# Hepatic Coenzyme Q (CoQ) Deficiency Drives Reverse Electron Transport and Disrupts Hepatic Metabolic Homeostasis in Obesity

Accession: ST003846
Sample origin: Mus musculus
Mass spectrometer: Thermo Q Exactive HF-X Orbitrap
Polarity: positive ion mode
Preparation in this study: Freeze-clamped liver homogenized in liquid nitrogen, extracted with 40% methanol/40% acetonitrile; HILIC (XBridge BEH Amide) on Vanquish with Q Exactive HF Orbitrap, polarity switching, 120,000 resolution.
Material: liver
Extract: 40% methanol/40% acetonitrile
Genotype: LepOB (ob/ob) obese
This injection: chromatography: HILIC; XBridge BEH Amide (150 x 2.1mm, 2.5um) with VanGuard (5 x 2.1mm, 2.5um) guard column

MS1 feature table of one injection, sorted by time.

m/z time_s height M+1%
130.098 774 2.0e4 -
108.056 774 1.9e4 -
228.196 774 1.7e4 -
260.172 776 3.5e4 -
180.102 776 2.4e4 -
164.921 777 3.4e4 -
235.100 777 2.1e4 -
142.939 777 1.7e4 -
309.166 779 2.8e4 -
178.059 780 7.4e4 -
164.930 781 5.8e4 -
143.118 781 5.2e4 -
220.925 781 2.4e4 -
177.958 781 1.4e4 -
161.129 783 1.0e5 -
126.092 783 7.3e4 -
242.907 783 1.8e4 -
278.903 784 1.4e4 -
193.132 789 2.6e4 -
247.178 793 6.0e4 -
268.163 793 3.8e4 -
229.155 793 1.9e4 -
123.595 794 1.5e5 -
179.064 796 2.8e4 -
120.011 796 1.5e4 -
124.096 796 1.4e4 -
127.076 796 1.4e4 -
274.894 797 1.9e4 -
156.981 799 2.8e4 -
109.102 799 1.5e4 -
97.065 799 1.5e4 -
242.973 799 1.4e4 -
297.022 800 1.5e4 -
501.199 801 1.4e4 -
322.212 803 2.4e4 -
132.102 803 1.4e4 -
114.070 803 1.4e4 -
114.070 807 1.5e4 -
191.077 808 8.2e4 -
232.170 808 1.7e4 -
414.270 808 1.4e4 -
226.086 810 2.5e4 -
225.052 810 2.4e4 -
267.063 810 2.2e4 -
148.110 810 1.9e4 -
231.069 811 2.7e4 -
291.024 811 2.4e4 -
179.128 811 2.1e4 -
112.076 811 1.6e4 -
331.016 811 1.5e4 -
297.041 813 1.8e4 -
125.016 813 1.4e4 -
72.081 814 3.1e4 -
130.106 814 1.7e4 -
372.319 814 1.6e4 -
302.206 816 1.7e4 -
245.081 817 1.8e4 -
167.154 817 1.4e4 -
199.132 818 2.4e4 -
241.156 818 1.4e4 -
179.129 824 6.3e4 -
205.155 826 1.4e4 -
214.647 830 3.5e4 -
260.197 831 1.9e4 -
392.907 831 1.5e4 -
357.250 834 9.6e4 18
179.129 834 9.2e4 19
179.035 834 2.0e4 -
195.100 834 1.5e4 -
326.844 834 1.5e4 -
317.115 839 1.4e4 -
250.941 839 1.3e4 -
114.114 840 1.4e4 -
125.025 843 1.3e4 -
123.041 853 1.5e4 -
255.157 855 1.8e4 -
369.250 861 2.5e4 -
114.114 861 1.4e4 -
185.129 865 3.2e4 -
211.094 865 1.5e4 -
151.626 869 3.7e4 -
133.080 869 1.5e4 -
178.960 873 2.5e4 -
196.181 874 1.4e4 -
136.950 878 2.0e4 -
221.090 878 1.6e4 -
232.170 881 1.7e4 -
222.893 881 1.6e4 -
226.180 881 1.6e4 -
426.883 881 1.6e4 -
75.100 881 1.5e4 -
381.297 883 4.4e4 29
386.890 883 3.1e4 -
185.081 883 1.5e4 -
293.103 883 1.4e4 -
204.940 884 1.4e5 -
157.134 884 2.1e4 -
326.844 884 1.4e4 -
220.971 885 1.2e5 -
137.984 885 3.3e4 -
220.895 885 1.9e4 -
457.161 885 1.8e4 -
228.196 885 1.6e4 -
360.147 885 1.4e4 -
178.142 887 1.4e4 -
198.971 888 2.1e4 -
213.153 888 1.4e4 -
263.985 889 1.5e4 -
179.035 892 2.8e4 -
344.879 897 3.8e4 -
292.127 897 1.6e4 -
368.841 897 1.4e4 -
302.869 898 2.3e4 -
202.922 902 1.3e5 -
162.929 903 9.8e4 -
179.064 909 3.3e4 -
102.034 912 1.8e4 -
116.002 913 2.9e4 -
304.937 918 1.5e4 -
278.908 919 5.7e4 -
156.979 919 3.0e4 -
402.921 919 2.0e4 -
90.526 921 5.7e4 -
126.022 921 2.0e4 -
131.090 921 1.4e4 -
183.033 921 1.4e4 -
84.081 922 3.6e4 -
140.033 922 2.4e4 -
168.063 922 1.7e4 -
144.102 922 1.7e4 -
96.958 923 1.1e5 -
222.005 923 6.2e4 -
238.915 923 5.1e4 -
236.897 923 3.7e4 -
154.005 923 3.2e4 -
256.926 923 2.1e4 -
181.974 923 1.6e4 -
98.097 923 1.5e4 -
112.087 923 1.4e4 -
297.991 925 5.7e4 -
102.969 925 4.9e4 -
162.006 925 4.7e4 -
321.952 925 2.5e4 -
166.052 925 2.4e4 -
147.992 925 2.3e4 -
274.975 925 2.0e4 -
396.904 925 1.9e4 -
182.026 925 1.9e4 -
254.946 925 1.9e4 -
232.965 925 1.5e4 -
224.128 925 1.4e4 -
124.025 926 1.3e5 16
198.989 926 1.1e5 -
199.039 926 1.1e5 -
142.035 926 9.5e4 12
213.970 926 9.2e4 -
176.023 926 7.9e4 -
185.021 926 7.7e4 -
296.957 926 7.0e4 -
255.980 926 6.7e4 -
362.929 926 4.5e4 -
256.965 926 4.3e4 -
195.018 926 3.5e4 -
299.970 926 2.7e4 -
144.950 926 2.6e4 -
146.165 926 2.2e4 -
118.123 926 1.5e4 -
196.918 926 1.5e4 -
160.009 926 1.4e4 -
218.034 928 1.7e5 -
152.071 928 1.4e5 -
172.944 928 1.1e5 -
222.113 928 8.9e4 -
112.979 928 8.7e4 -
171.960 928 8.7e4 -
214.954 928 6.2e4 -
158.973 928 5.4e4 -
280.926 928 4.4e4 -
179.995 928 4.3e4 -
257.960 928 3.9e4 -
263.910 928 3.9e4 -
204.016 928 3.5e4 -
301.950 928 3.3e4 -
303.929 928 3.2e4 -
259.939 928 3.2e4 -
140.999 928 3.2e4 -
212.936 928 2.8e4 -
182.024 928 2.6e4 -
380.873 928 2.2e4 -
420.866 928 2.1e4 -
204.901 928 1.7e4 -
159.970 928 1.7e4 -
190.954 928 1.6e4 -
246.912 928 1.6e4 -
116.986 929 1.7e5 -
130.933 929 1.6e5 -
140.997 929 1.2e5 -
159.016 929 8.8e4 16
320.918 929 5.7e4 -
241.050 929 3.9e4 -
